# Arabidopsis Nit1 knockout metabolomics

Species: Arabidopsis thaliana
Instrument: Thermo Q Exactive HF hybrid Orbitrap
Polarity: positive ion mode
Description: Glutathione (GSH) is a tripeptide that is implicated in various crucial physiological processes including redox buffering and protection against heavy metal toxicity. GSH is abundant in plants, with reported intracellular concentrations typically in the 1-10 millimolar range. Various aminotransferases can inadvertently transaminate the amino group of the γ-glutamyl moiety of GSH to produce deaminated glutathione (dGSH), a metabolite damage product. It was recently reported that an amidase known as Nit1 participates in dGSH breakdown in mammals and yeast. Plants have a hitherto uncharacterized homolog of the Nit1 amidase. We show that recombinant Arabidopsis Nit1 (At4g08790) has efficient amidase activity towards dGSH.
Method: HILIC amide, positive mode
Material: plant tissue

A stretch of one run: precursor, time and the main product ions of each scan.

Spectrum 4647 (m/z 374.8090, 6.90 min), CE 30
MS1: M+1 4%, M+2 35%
mass/charge | 206.8862 | 122.9246
Abund | 44 | 100

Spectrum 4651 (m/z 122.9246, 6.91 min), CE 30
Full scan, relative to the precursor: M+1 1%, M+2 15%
mass/charge | 107.3127 | 104.7061 | 102.6228 | 65.5735 | 60.9864
Abund | 95 | 72 | 73 | 88 | 100

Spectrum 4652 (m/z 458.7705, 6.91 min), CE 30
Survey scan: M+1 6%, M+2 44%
mass/charge | 290.8474 | 206.8862 | 122.9247
Abund | 6 | 54 | 100

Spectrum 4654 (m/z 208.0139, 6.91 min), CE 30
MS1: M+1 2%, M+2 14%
mass/charge | 208.0139 | 176.0435 | 149.0270 | 123.9281 | 122.9246 | 86.0603
Abund | 34 | 3 | 5 | 90 | 100 | 6

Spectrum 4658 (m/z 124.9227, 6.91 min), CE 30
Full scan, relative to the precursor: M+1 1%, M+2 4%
mass/charge | 79.1488 | 64.0270 | 60.4058 | 60.0111
Abund | 100 | 76 | 70 | 68

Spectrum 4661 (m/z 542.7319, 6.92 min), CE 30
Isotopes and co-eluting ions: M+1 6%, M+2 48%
mass/charge | 290.8475 | 206.8861 | 122.9246
Abund | 34 | 88 | 100

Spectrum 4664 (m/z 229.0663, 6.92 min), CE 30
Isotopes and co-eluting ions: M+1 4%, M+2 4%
mass/charge | 229.0665 | 218.0972 | 148.8351 | 142.0851
Abund | 100 | 5 | 5 | 6

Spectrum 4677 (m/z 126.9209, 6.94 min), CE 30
mass/charge | 90.1206 | 87.8714
Abund | 98 | 100

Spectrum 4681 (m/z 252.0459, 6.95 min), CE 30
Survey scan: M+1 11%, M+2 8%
mass/charge | 169.6272 | 159.7402 | 85.6683 | 51.4319
Abund | 89 | 74 | 100 | 99

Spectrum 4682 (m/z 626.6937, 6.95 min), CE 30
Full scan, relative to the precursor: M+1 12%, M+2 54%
mass/charge | 290.8475 | 206.8862 | 122.9246
Abund | 59 | 89 | 100

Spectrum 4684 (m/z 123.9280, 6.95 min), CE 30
mass/charge | 105.8745
Abund | 100

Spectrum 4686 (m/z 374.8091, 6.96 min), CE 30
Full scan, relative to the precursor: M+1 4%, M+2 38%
mass/charge | 206.8862 | 122.9247
Abund | 43 | 100

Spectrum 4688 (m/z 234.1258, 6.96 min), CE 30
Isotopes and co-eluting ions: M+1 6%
mass/charge | 234.1258 | 170.1007 | 114.0376 | 82.8703 | 69.0702
Abund | 100 | 35 | 15 | 14 | 67

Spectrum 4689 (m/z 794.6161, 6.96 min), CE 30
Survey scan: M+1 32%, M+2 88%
mass/charge | 458.7700 | 374.8087 | 290.8474 | 206.8860 | 122.9246
Abund | 11 | 7 | 80 | 100 | 81

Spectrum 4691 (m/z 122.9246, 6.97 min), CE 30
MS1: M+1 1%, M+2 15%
mass/charge | 100.7747 | 92.9710 | 92.8379 | 77.1693 | 61.5734 | 59.7148 | 57.0252 | 56.6746 | 51.1529
Abund | 78 | 75 | 88 | 74 | 78 | 84 | 82 | 82 | 100

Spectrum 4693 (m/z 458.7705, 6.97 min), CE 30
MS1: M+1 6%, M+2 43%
mass/charge | 290.8475 | 206.8861 | 122.9246
Abund | 6 | 56 | 100

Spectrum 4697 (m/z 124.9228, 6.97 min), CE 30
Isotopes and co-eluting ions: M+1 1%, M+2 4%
mass/charge | 100.2999 | 84.5599 | 62.8265 | 62.2835
Abund | 75 | 92 | 80 | 100

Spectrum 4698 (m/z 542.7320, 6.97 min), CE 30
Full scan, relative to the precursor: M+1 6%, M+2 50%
mass/charge | 290.8476 | 206.8862 | 122.9246
Abund | 30 | 82 | 100

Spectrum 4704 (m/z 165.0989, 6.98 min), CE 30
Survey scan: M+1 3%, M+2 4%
mass/charge | 165.0989 | 139.1195 | 138.1133 | 137.1071 | 136.1009 | 135.0942 | 96.9687
Abund | 100 | 2 | 5 | 3 | 2 | 1 | 1

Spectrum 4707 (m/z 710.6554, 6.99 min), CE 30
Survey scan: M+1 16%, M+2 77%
mass/charge | 374.8093 | 290.8475 | 206.8862 | 122.9246
Abund | 4 | 68 | 100 | 93

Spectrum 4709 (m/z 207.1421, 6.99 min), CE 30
mass/charge | 207.1422 | 122.9247 | 85.0286
Abund | 8 | 100 | 9

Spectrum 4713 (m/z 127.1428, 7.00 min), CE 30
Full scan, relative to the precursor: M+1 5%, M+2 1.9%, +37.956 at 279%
mass/charge | 127.1429 | 68.1296 | 66.1155
Abund | 100 | 18 | 7

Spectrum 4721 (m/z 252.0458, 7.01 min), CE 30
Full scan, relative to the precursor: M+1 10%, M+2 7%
mass/charge | 221.1231 | 150.0534 | 74.9258 | 64.8878
Abund | 100 | 88 | 83 | 90

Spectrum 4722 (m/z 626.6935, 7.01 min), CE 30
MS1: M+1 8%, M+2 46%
mass/charge | 290.8476 | 206.8862 | 122.9247
Abund | 58 | 90 | 100

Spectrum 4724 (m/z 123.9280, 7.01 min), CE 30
mass/charge | 111.8976 | 53.7977
Abund | 100 | 93

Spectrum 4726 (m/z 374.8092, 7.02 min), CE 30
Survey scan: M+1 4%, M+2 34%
mass/charge | 206.8862 | 122.9247
Abund | 43 | 100

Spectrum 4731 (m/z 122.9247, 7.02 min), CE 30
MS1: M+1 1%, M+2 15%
mass/charge | 114.5873 | 100.0039 | 87.4945 | 64.6836 | 54.9629
Abund | 87 | 100 | 84 | 82 | 79

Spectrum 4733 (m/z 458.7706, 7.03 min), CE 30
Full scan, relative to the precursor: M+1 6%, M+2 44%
mass/charge | 290.8474 | 206.8861 | 122.9246
Abund | 6 | 52 | 100

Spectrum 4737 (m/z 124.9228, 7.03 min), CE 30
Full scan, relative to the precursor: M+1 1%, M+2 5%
mass/charge | 84.8262 | 62.7557 | 60.3997 | 50.6042
Abund | 96 | 93 | 100 | 86

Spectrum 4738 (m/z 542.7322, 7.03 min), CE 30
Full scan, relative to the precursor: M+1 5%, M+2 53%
mass/charge | 290.8478 | 206.8862 | 122.9247
Abund | 25 | 78 | 100

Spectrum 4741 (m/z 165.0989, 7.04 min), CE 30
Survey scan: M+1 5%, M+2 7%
mass/charge | 165.0988 | 139.1201 | 138.1134 | 137.1071 | 136.1006 | 96.9687
Abund | 100 | 2 | 5 | 3 | 1 | 1

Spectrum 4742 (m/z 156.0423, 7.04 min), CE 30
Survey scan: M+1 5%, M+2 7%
mass/charge | 156.0423 | 130.0631 | 112.0525 | 96.9688 | 74.0966
Abund | 100 | 11 | 4 | 2 | 9

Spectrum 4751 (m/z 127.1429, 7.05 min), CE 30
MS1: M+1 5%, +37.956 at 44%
mass/charge | 127.1429 | 68.1297 | 66.1156
Abund | 100 | 19 | 7

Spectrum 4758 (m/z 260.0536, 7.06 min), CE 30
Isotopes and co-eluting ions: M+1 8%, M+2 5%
mass/charge | 260.0535 | 131.0908 | 87.9899 | 85.0067
Abund | 100 | 5 | 5 | 4

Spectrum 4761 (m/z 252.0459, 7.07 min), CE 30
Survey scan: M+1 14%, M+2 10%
mass/charge | 235.1802 | 115.1019 | 90.0550 | 72.0807 | 69.9015
Abund | 99 | 71 | 100 | 96 | 72

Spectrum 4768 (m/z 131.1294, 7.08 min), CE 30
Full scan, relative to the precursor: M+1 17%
mass/charge | 131.1297 | 114.1030 | 114.0922 | 110.8559 | 97.0759 | 91.9249 | 85.0843 | 84.0812 | 72.0810 | 60.0561
Abund | 18 | 23 | 6 | 4 | 4 | 3 | 25 | 4 | 100 | 39

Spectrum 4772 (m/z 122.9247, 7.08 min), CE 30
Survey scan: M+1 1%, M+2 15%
mass/charge | 94.8859 | 91.0194 | 76.9694
Abund | 73 | 79 | 100

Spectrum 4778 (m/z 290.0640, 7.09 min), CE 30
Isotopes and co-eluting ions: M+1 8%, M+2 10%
mass/charge | 290.0639 | 216.8881 | 128.0710 | 57.9307
Abund | 100 | 11 | 4 | 2

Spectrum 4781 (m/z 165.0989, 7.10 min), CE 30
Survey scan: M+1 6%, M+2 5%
mass/charge | 165.0989 | 139.1193 | 138.1132 | 137.1071 | 136.1003 | 135.0942
Abund | 100 | 2 | 5 | 2 | 1 | 1

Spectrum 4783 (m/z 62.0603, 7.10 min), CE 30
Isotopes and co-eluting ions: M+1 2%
mass/charge | 62.0603
Abund | 100

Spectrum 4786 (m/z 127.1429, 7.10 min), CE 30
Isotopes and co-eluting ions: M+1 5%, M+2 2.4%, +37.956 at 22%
mass/charge | 127.1429 | 68.1297 | 66.1156
Abund | 100 | 19 | 7

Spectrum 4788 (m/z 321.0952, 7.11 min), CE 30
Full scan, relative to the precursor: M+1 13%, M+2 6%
mass/charge | 321.0951 | 217.5918
Abund | 100 | 1

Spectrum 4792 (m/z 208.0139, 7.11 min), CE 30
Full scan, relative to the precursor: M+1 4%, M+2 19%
mass/charge | 208.0145 | 176.0426 | 175.0384 | 162.0580 | 149.0271 | 148.0478 | 147.0445 | 120.0528 | 119.0496 | 92.0578 | 86.0601 | 86.0317 | 85.0286
Abund | 19 | 100 | 10 | 6 | 9 | 39 | 8 | 32 | 11 | 10 | 18 | 3 | 4

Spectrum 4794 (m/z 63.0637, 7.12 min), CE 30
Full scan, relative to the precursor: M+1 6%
mass/charge | 63.0637 | 63.0579
Abund | 100 | 14

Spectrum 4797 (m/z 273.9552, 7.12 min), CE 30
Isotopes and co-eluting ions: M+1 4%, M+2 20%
mass/charge | 273.9550 | 215.8781 | 112.0393 | 57.9895
Abund | 100 | 4 | 1 | 1

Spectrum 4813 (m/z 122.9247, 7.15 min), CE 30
mass/charge | 115.0687 | 105.0372 | 80.0500
Abund | 31 | 71 | 100

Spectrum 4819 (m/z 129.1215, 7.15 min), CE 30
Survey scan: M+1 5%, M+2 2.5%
mass/charge | 129.1215 | 112.0950 | 100.0949
Abund | 34 | 100 | 5

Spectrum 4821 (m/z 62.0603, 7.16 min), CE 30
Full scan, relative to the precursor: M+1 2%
mass/charge | 62.0603
Abund | 100

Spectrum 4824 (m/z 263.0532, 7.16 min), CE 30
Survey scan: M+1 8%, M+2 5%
mass/charge | 263.0532 | 202.1266 | 193.0527 | 62.0602
Abund | 100 | 12 | 2 | 2

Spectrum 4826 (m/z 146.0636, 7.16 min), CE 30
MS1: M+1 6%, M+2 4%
mass/charge | 146.0604 | 129.1387 | 129.0375 | 118.0652 | 112.1120 | 101.1271 | 101.0418 | 98.0599 | 87.0264 | 82.0651 | 81.0337 | 75.0265 | 72.0809 | 65.0057 | 61.0108 | 58.0654 | 55.0547
Abund | 100 | 3 | 2 | 8 | 9 | 2 | 8 | 6 | 4 | 8 | 3 | 1 | 33 | 3 | 9 | 2 | 11

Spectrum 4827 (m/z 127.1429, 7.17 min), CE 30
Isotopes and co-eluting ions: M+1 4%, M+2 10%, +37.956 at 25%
mass/charge | 127.1429 | 68.1297 | 66.1156
Abund | 100 | 19 | 7

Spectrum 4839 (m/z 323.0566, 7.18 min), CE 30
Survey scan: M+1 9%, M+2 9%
mass/charge | 323.0565 | 259.0581 | 161.0710 | 154.9338 | 147.0477 | 119.0526
Abund | 100 | 2 | 5 | 1 | 3 | 1

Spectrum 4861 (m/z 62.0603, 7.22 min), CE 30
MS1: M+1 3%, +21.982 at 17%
mass/charge | 62.0603
Abund | 100

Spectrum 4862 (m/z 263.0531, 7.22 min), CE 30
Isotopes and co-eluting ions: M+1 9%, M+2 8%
mass/charge | 263.0530 | 217.8148 | 217.7919 | 196.9796 | 159.0444 | 149.9930 | 95.0857 | 51.9415
Abund | 100 | 8 | 9 | 4 | 7 | 4 | 6 | 4

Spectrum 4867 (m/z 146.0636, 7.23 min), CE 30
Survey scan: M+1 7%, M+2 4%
mass/charge | 146.0605 | 129.1385 | 129.0365 | 128.0706 | 118.0650 | 112.1122 | 101.0419 | 100.0759 | 98.0600 | 87.0263 | 82.0654 | 75.0916 | 72.0809 | 70.0656 | 65.0056 | 61.0109 | 55.0545
Abund | 100 | 3 | 3 | 3 | 10 | 8 | 10 | 26 | 6 | 4 | 16 | 2 | 40 | 3 | 3 | 11 | 10

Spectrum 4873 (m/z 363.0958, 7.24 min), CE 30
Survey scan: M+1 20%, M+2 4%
mass/charge | 363.0989 | 272.1483 | 127.0540 | 127.0100 | 59.9832
Abund | 100 | 2 | 2 | 2 | 1

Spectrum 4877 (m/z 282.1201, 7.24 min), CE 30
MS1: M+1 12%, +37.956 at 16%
mass/charge | 282.1199 | 150.0776
Abund | 12 | 100

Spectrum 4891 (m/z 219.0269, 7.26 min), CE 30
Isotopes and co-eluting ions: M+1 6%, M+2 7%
mass/charge | 219.0269 | 216.8954 | 141.0005 | 139.0866 | 95.0493 | 91.8792 | 70.9681
Abund | 100 | 20 | 11 | 11 | 10 | 12 | 7

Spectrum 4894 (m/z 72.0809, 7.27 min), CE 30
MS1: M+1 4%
mass/charge | 72.0809 | 55.0546
Abund | 100 | 1

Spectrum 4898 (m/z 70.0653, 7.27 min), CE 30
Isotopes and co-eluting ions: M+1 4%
mass/charge | 70.0653 | 68.0497
Abund | 100 | 2

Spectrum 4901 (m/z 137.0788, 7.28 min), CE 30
mass/charge | 120.0563 | 102.0452 | 73.0842 | 72.0809 | 71.0686 | 70.0654
Abund | 17 | 6 | 100 | 44 | 12 | 4

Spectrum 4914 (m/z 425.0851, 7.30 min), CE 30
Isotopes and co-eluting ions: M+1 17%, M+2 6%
mass/charge | 425.2176 | 425.0849
Abund | 1 | 100

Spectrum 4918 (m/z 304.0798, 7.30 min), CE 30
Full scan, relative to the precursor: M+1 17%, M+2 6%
mass/charge | 304.0796 | 203.1260 | 141.0117 | 76.0167
Abund | 100 | 1 | 1 | 1
